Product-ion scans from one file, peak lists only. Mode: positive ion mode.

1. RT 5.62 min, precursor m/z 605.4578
mass = 180.174 208.200 265.247 308.287 446.414 446.438 464.437 544.407 587.456 595.466
INTENSITY = 6 6 4 4 6 52 100 6 6 6

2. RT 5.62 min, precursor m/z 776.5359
mass = 169.144 477.233 515.369 524.359 573.472 577.517 590.513 591.523 603.527 633.573
INTENSITY = 2 2 2 9 2 7 4 17 100 2

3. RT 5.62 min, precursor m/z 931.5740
mass = 311.256 337.276 339.298 452.273 454.286 462.313 478.301 480.307 600.538 601.525
INTENSITY = 47 4 34 97 3 3 14 100 3 24

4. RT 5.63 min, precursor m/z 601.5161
mass = 69.069 81.069 95.085 97.099 109.101 121.100 123.116 135.115 265.251 601.514
INTENSITY = 5 8 8 4 4 3 6 6 4 100

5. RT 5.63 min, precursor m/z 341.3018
mass = 43.051 57.032 57.070 59.059 71.078 71.085 77.031 81.070 91.058 341.304
INTENSITY = 6 6 100 6 6 49 13 13 13 26

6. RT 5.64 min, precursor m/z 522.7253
mass = 60.079 86.094 104.106 105.110 124.999 184.071 185.072 258.110 339.281 504.346
INTENSITY = 3 6 74 2 4 100 2 2 2 7

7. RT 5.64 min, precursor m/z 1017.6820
mass = 104.105 184.071 494.319 496.333 516.324 518.328 522.340 524.359 599.436 1017.678
INTENSITY = 1 1 2 3 1 1 2 2 1 100

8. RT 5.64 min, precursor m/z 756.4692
mass = 95.079 184.069 553.386 571.475 571.519 589.931 599.461 599.509 600.498 658.363
INTENSITY = 3 10 3 100 7 3 10 70 3 3

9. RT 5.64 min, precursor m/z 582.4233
mass = 104.107 184.073 506.332 506.363 523.356 524.370
INTENSITY = 21 20 1 9 1 100

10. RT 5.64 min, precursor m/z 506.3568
mass = 44.049 86.092 86.095 104.104 184.071 341.312 365.294 445.267 447.291 463.249
INTENSITY = 40 20 20 80 60 20 40 40 40 100

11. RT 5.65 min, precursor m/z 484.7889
mass = 44.057 114.099 145.044 169.102 202.111 284.189 311.243 311.256 342.309 384.743
INTENSITY = 8 7 7 7 25 17 17 100 17 17

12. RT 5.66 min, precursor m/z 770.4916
mass = 317.237 471.178 493.390 559.393 576.297 585.482 595.448 597.459 597.487 753.456
INTENSITY = 3 3 13 3 3 9 3 22 100 3

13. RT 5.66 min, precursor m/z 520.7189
mass = 60.080 86.096 104.107 124.999 184.071 185.076 258.108 337.268 502.328 503.319
INTENSITY = 3 6 78 3 100 2 1 3 12 1

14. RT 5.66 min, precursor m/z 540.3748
mass = 59.060 89.063 104.109 184.073 283.051 285.046 341.309 481.235 482.313 482.344
INTENSITY = 100 6 32 50 13 13 26 39 26 19

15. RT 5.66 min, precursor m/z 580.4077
mass = 104.107 184.073 504.342 522.358
INTENSITY = 27 22 11 100

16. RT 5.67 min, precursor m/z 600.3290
mass = 79.056 89.062 110.104 152.145 184.071 262.060 415.250 542.319 542.361 600.324
INTENSITY = 14 16 14 14 49 82 33 66 33 100

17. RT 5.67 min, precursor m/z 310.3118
mass = 59.068 97.027 101.064 133.102 214.079 310.308
INTENSITY = 17 17 40 17 17 100

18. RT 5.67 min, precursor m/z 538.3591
mass = 59.060 147.065 184.073 223.058 281.055 282.048 283.041 283.057 339.293 480.303
INTENSITY = 100 4 5 5 13 7 27 9 9 9

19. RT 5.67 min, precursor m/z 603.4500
mass = 71.085 81.069 83.086 95.084 97.100 121.101 135.120 263.232 265.252 444.416
INTENSITY = 22 66 67 100 27 27 27 27 43 30

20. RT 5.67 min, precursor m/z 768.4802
mass = 79.056 109.099 123.116 213.011 261.218 263.228 317.251 335.254 337.278 595.471
INTENSITY = 1 1 1 1 1 1 1 1 75 100

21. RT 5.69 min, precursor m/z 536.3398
mass = 42.033 59.061 73.046 147.064 184.073 221.081 281.051 326.963 337.275 415.041
INTENSITY = 2 69 4 8 6 2 38 2 100 10

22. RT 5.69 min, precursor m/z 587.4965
mass = 67.052 69.075 81.068 85.096 93.068 97.099 105.067 121.098 529.291 587.494
INTENSITY = 4 4 8 4 4 8 4 8 8 100

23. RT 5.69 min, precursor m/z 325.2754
mass = 59.048 59.057 69.030 81.065 125.111 166.052
INTENSITY = 49 100 43 49 43 49

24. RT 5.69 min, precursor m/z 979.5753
mass = 478.289 480.312 482.236 497.332 498.255 500.255 500.270 501.272 502.283 597.503
INTENSITY = 6 20 2 4 8 40 100 8 31 4

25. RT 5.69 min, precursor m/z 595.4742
mass = 59.060 81.068 104.102 104.106 119.086 121.101 184.073 478.332 496.331 496.366
INTENSITY = 13 2 5 12 2 5 100 10 29 4

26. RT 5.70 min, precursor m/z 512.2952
mass = 44.049 59.059 89.057 104.107 184.073 313.274 371.282 371.339 433.234 494.345
INTENSITY = 38 31 15 74 100 23 89 23 31 23

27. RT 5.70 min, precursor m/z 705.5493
mass = 191.176 341.295 342.299 546.501 546.521 564.522 589.280 644.480 687.505 705.555
INTENSITY = 3 7 3 14 34 100 3 7 7 7

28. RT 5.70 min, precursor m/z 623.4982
mass = 59.060 81.069 95.085 104.107 109.102 135.117 201.160 265.248 337.263 339.293
INTENSITY = 20 5 23 10 7 7 7 10 18 100

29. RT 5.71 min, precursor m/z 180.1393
mass = 41.036 45.032 55.055 57.068 59.061 65.040 77.042 88.072 89.053 91.052
INTENSITY = 1 60 6 22 6 4 3 4 4 100

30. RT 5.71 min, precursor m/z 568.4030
mass = 95.091 104.109 153.104 184.075 478.338 492.330 496.322 496.353 510.278 510.351
INTENSITY = 6 21 6 29 14 14 36 100 7 92
